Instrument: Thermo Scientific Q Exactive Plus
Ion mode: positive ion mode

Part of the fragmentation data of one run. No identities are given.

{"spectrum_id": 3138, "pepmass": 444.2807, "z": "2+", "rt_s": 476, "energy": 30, "Mz": [67.8095,73.0288,87.0442,89.0599,101.0600,103.0389,131.0705,133.0860,177.1127,427.2549], "height": [15,10,100,30,7,9,8,18,5,13]}

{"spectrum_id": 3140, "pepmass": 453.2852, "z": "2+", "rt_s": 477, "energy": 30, "Mz": [73.0289,80.0549,87.0442,89.0599,102.0676,131.0704,133.0859,177.1126,221.1386,228.6441,250.6575,355.2641,435.7693,436.2667], "height": [15,8,100,71,6,10,36,20,6,6,5,10,14,6]}

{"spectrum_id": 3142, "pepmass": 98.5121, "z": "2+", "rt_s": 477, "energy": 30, "Mz": [53.0392,55.0547,56.9428,57.9353,68.1942,70.0655,71.0495,72.9375,79.0546,81.0701,87.0041,90.9476,113.9638,131.9744], "height": [14,15,8,8,37,17,10,11,63,100,28,8,17,8]}

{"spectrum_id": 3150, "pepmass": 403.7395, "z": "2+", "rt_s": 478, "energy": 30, "Mz": [87.0442,89.0598,97.4277,133.0860,177.1121,188.1037,210.1154,232.1293,386.2410,395.2266,525.2886,569.3154,613.3389,657.3707], "height": [12,100,13,53,19,10,16,10,12,26,14,23,27,16]}

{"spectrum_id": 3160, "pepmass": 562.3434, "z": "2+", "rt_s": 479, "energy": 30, "Mz": [87.0442,89.0598,95.0492,103.0391,111.0442,133.0860,177.1123,195.1226,239.1494,283.1755,545.3174,545.8190,553.8320,562.3453], "height": [51,100,8,9,11,55,14,6,6,5,47,20,6,10]}

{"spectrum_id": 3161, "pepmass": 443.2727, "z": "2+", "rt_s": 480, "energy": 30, "Mz": [68.0619,69.0340,73.0289,87.0442,89.0598,99.0442,101.0598,103.0389,111.0444,133.0860,177.1124,426.2457,426.7488,434.7595], "height": [10,19,22,47,100,11,12,10,8,56,17,29,18,15]}

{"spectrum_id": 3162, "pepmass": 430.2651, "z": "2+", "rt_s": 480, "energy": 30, "Mz": [68.1718,73.0289,87.0443,88.0759,89.0599,103.0390,103.0753,131.0705,133.0860,177.1119,221.1395,243.1519,413.2755,430.2648], "height": [9,30,63,12,100,53,19,13,66,22,13,10,8,18]}

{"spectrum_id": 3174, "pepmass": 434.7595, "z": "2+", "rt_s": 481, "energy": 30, "Mz": [68.0712,69.0341,73.0290,83.0492,87.0442,89.0598,99.0441,111.0442,133.0860,177.1125,219.1234,241.1362,263.1491,426.2451], "height": [9,23,8,6,54,100,14,12,54,17,8,7,8,14]}

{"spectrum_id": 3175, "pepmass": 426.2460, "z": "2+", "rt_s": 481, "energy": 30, "Mz": [68.9865,69.0341,73.0290,80.0548,87.0442,89.0599,99.0441,101.0597,111.0442,133.0859,144.0784,155.0707,175.0966,177.1126], "height": [6,24,14,7,58,100,14,9,9,56,6,7,7,18]}

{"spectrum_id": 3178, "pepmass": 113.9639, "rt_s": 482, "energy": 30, "Mz": [55.8147,60.4546,69.5569,69.5605,99.6225], "height": [49,43,68,100,60]}

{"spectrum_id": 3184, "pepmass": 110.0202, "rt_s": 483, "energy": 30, "Mz": [50.8435,52.4361,70.2067,82.1328], "height": [49,55,100,58]}

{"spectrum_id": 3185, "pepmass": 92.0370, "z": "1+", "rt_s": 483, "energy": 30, "Mz": [59.9310,75.9243,89.0021], "height": [37,36,100]}
